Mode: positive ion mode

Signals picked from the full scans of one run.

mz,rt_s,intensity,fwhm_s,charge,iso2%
380.313,725,5.4e1,8,-,-
336.255,726,3.0e1,4,-,-
182.969,726,2.5e1,4,-,-
113.019,727,2.1e1,10,-,-
112.519,727,1.7e1,9,-,-
271.970,728,1.6e1,3,-,-
111.987,728,1.5e1,8,-,-
436.253,728,6.9e1,5,-,-
437.265,728,2.3e1,5,-,-
145.950,728,1.4e1,5,-,-
112.517,729,2.2e1,7,-,-
130.971,729,1.5e1,5,-,-
100.018,729,1.4e1,7,-,-
349.275,729,1.4e1,5,-,-
142.992,730,1.3e1,4,-,-
579.251,731,7.3e1,8,-,-
949.537,731,2.3e1,4,-,-
296.123,731,2.3e1,3,-,-
619.232,731,2.2e1,6,-,-
276.623,731,2.2e1,6,-,-
600.222,731,1.5e1,3,-,-
591.203,731,1.4e1,5,-,-
481.270,732,4.5e1,7,-,-
128.957,732,1.5e1,2,-,-
113.968,732,3.5e1,27,-,-
140.997,732,2.2e1,4,-,-
184.984,733,3.3e1,14,-,-
355.265,734,2.3e1,5,-,-
240.093,734,2.7e1,8,-,-
544.296,735,5.5e1,6,-,-
412.187,735,2.5e1,5,-,-
537.278,735,2.3e1,5,-,-
128.951,736,2.2e1,7,-,-
621.226,736,1.6e1,6,-,-
392.289,736,1.2e1,3,-,-
158.963,736,4.1e1,14,-,-
295.206,736,1.9e1,3,-,-
540.286,736,1.4e1,3,-,-
139.992,737,5.1e1,18,-,-
455.182,737,1.8e1,5,-,-
261.209,737,1.8e1,7,-,-
240.097,739,1.9e1,3,-,-
415.202,740,2.7e1,6,-,-
101.074,740,1.6e1,9,-,-
141.961,740,3.1e1,5,-,-
115.968,742,2.9e1,12,-,-
113.965,742,3.1e1,4,-,-
141.989,742,1.8e1,6,-,-
158.960,743,3.6e1,6,-,-
128.956,743,2.0e1,7,-,-
241.883,743,1.5e1,6,-,-
139.993,743,4.7e1,5,-,-
703.331,743,2.7e1,3,-,-
357.280,743,2.1e1,3,-,-
415.191,743,1.7e1,6,-,-
130.969,743,1.4e1,18,-,-
112.521,744,2.7e1,8,-,-
178.992,744,1.4e1,2,-,-
433.219,745,2.3e1,7,-,-
335.244,745,5.8e1,12,1,-
184.981,745,2.9e1,6,-,-
529.222,746,1.3e1,3,-,-
113.018,747,2.3e1,8,-,-
101.074,748,1.3e1,9,-,-
481.286,748,4.8e1,5,-,-
158.963,749,4.1e1,23,-,-
145.955,749,1.4e1,4,-,-
539.275,749,4.1e1,4,-,-
355.262,750,2.2e1,5,-,-
481.276,750,4.8e1,4,-,-
112.519,750,1.8e1,4,-,-
433.211,751,1.9e1,5,-,-
337.258,751,1.4e1,4,-,-
186.976,751,2.5e1,6,-,-
412.185,752,2.2e1,6,-,-
525.330,752,1.7e1,5,-,-
517.339,752,1.6e1,5,-,-
243.875,754,1.9e1,5,-,-
149.026,755,5.1e1,4,-,-
110.022,755,3.3e1,32,-,-
112.521,755,2.3e1,4,-,-
703.350,755,1.6e1,6,-,-
101.079,756,1.6e1,7,-,-
223.979,756,1.7e1,10,-,-
301.131,757,4.9e1,7,-,-
205.081,757,1.4e1,6,-,-
112.524,758,2.4e1,4,-,-
517.335,758,1.5e1,6,-,-
165.988,758,1.6e1,6,-,-
473.320,759,1.6e1,4,-,-
100.513,759,4.7e1,20,-,-
125.968,760,1.4e1,6,-,-
143.965,761,3.7e1,6,-,-
128.953,762,2.2e1,10,-,-
241.878,762,1.6e1,6,-,-
546.279,763,7.5e1,6,1,-
580.274,763,3.8e1,7,-,-
184.984,763,4.8e1,27,-,-
140.993,763,2.5e1,9,-,-
588.322,765,7.8e1,6,-,-
